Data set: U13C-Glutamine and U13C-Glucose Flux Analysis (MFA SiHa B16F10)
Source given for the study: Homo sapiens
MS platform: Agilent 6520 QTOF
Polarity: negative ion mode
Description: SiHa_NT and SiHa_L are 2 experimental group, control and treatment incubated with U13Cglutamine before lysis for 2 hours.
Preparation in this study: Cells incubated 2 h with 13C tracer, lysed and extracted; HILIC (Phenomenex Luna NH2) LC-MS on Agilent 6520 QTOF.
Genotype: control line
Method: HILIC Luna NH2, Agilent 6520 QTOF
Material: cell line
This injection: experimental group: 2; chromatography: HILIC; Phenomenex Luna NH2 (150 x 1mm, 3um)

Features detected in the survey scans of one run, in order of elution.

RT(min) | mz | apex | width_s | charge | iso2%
28.86 | 194.937 | 2.3e3 | 18 | - | -
28.86 | 194.905 | 2.2e3 | 18 | - | -
28.86 | 196.908 | 1.2e3 | 15 | - | -
28.86 | 702.509 | 9.7e2 | 27 | - | -
28.86 | 475.295 | 8.8e2 | 4 | - | -
28.88 | 725.511 | 1.1e3 | 158 | - | -
28.88 | 134.973 | 1.0e3 | 44 | - | -
28.91 | 437.970 | 8.6e2 | 20 | - | -
28.93 | 275.106 | 2.0e3 | 95 | - | -
28.93 | 318.149 | 1.4e3 | 156 | - | -
28.95 | 325.025 | 1.3e3 | 12 | - | -
28.95 | 196.904 | 1.2e3 | 23 | - | -
28.96 | 397.865 | 2.7e3 | 183 | - | -
28.96 | 982.998 | 1.6e3 | 39 | - | -
28.96 | 447.265 | 1.1e3 | 9 | - | -
28.96 | 304.166 | 8.6e2 | 11 | - | -
28.98 | 660.201 | 1.8e3 | 78 | - | -
28.98 | 407.263 | 1.2e3 | 21 | - | -
28.98 | 719.208 | 9.2e2 | 13 | - | -
28.98 | 291.098 | 8.9e2 | 5 | - | -
29.00 | 475.296 | 1.1e3 | 13 | - | -
29.00 | 293.174 | 9.7e2 | 31 | - | -
29.00 | 290.061 | 8.8e2 | 45 | - | -
29.03 | 473.287 | 1.0e3 | 43 | 1 | -
29.05 | 176.931 | 1.1e3 | 41 | - | -
29.05 | 171.137 | 1.1e3 | 9 | - | -
29.05 | 457.831 | 9.9e2 | 81 | - | -
29.05 | 312.988 | 8.6e2 | 18 | - | -
29.06 | 333.269 | 1.5e3 | 13 | - | -
29.06 | 293.180 | 8.7e2 | 6 | - | -
29.08 | 637.211 | 9.9e2 | 9 | - | -
29.10 | 517.090 | 1.6e3 | 82 | - | -
29.10 | 199.170 | 1.0e3 | 74 | - | -
29.10 | 514.952 | 9.5e2 | 6 | - | -
29.10 | 661.202 | 8.6e2 | 29 | - | -
29.11 | 334.145 | 1.2e3 | 165 | - | -
29.13 | 249.035 | 1.2e3 | 7 | - | -
29.13 | 719.217 | 9.3e2 | 21 | 1 | -
29.15 | 311.903 | 1.2e3 | 46 | - | -
29.16 | 306.074 | 1.6e3 | 55 | - | -
29.16 | 254.906 | 9.6e2 | 22 | - | -
29.16 | 835.534 | 9.5e2 | 24 | - | -
29.18 | 746.556 | 1.1e3 | 100 | - | -
29.18 | 291.100 | 1.0e3 | 6 | - | -
29.18 | 265.004 | 9.8e2 | 33 | - | -
29.20 | 194.931 | 2.3e3 | 27 | - | -
29.21 | 294.890 | 1.4e3 | 21 | - | -
29.21 | 361.189 | 1.0e3 | 91 | - | -
29.26 | 193.052 | 1.7e3 | 5 | - | -
29.26 | 241.217 | 1.5e3 | 64 | - | -
29.26 | 443.132 | 9.9e2 | 32 | - | -
29.28 | 673.251 | 1.5e3 | 48 | - | -
29.28 | 150.934 | 1.3e3 | 56 | - | -
29.28 | 448.259 | 8.6e2 | 13 | - | -
29.30 | 249.029 | 1.2e3 | 10 | - | -
29.30 | 312.900 | 1.1e3 | 7 | - | -
29.30 | 407.154 | 1.0e3 | 21 | - | -
29.31 | 885.548 | 2.6e3 | 25 | 1 | -
29.33 | 289.058 | 1.9e3 | 21 | - | -
29.33 | 705.987 | 1.5e3 | 9 | - | -
29.33 | 287.911 | 1.2e3 | 142 | - | -
29.36 | 294.889 | 1.4e3 | 40 | - | -
29.38 | 330.985 | 1.0e3 | 10 | - | -
29.38 | 326.026 | 9.0e2 | 16 | - | -
29.40 | 432.261 | 1.0e3 | 118 | - | -
29.40 | 699.494 | 8.8e2 | 31 | - | -
29.41 | 265.294 | 8.4e2 | 18 | - | -
29.43 | 494.961 | 9.6e2 | 72 | - | -
29.46 | 476.840 | 2.0e3 | 189 | - | -
29.46 | 325.028 | 1.3e3 | 30 | - | -
29.51 | 407.262 | 8.5e2 | 13 | - | -
29.53 | 235.183 | 1.7e3 | 12 | - | -
29.55 | 209.068 | 9.5e2 | 39 | - | -
29.58 | 233.046 | 1.8e3 | 63 | - | -
29.60 | 312.987 | 9.3e2 | 26 | - | -
29.60 | 519.103 | 8.7e2 | 62 | - | -
29.61 | 267.149 | 1.8e3 | 7 | - | -
29.61 | 356.995 | 1.2e3 | 122 | - | -
29.61 | 326.030 | 1.0e3 | 18 | - | -
29.61 | 333.267 | 8.7e2 | 61 | - | -
29.63 | 443.133 | 1.1e3 | 45 | - | -
29.63 | 312.900 | 1.0e3 | 36 | - | -
29.63 | 196.907 | 9.4e2 | 13 | - | -
29.63 | 600.235 | 8.6e2 | 160 | - | -
29.65 | 194.938 | 2.0e3 | 8 | - | -
29.65 | 831.281 | 1.1e3 | 25 | - | -
29.68 | 435.082 | 8.4e2 | 40 | - | -
29.70 | 249.033 | 1.3e3 | 7 | - | -
29.71 | 407.157 | 8.4e2 | 38 | - | -
29.75 | 289.057 | 2.0e3 | 18 | - | -
29.76 | 536.808 | 1.1e3 | 36 | - | -
29.76 | 433.288 | 1.0e3 | 35 | - | -
29.78 | 395.868 | 1.9e3 | 133 | - | -
29.80 | 235.180 | 2.0e3 | 19 | - | -
29.81 | 366.888 | 1.0e3 | 17 | - | -
29.81 | 447.267 | 8.9e2 | 8 | - | -
29.81 | 407.259 | 8.8e2 | 12 | - | -
29.85 | 465.151 | 1.6e3 | 15 | - | -
29.85 | 599.232 | 1.6e3 | 117 | - | -
29.86 | 312.988 | 8.5e2 | 16 | - | -
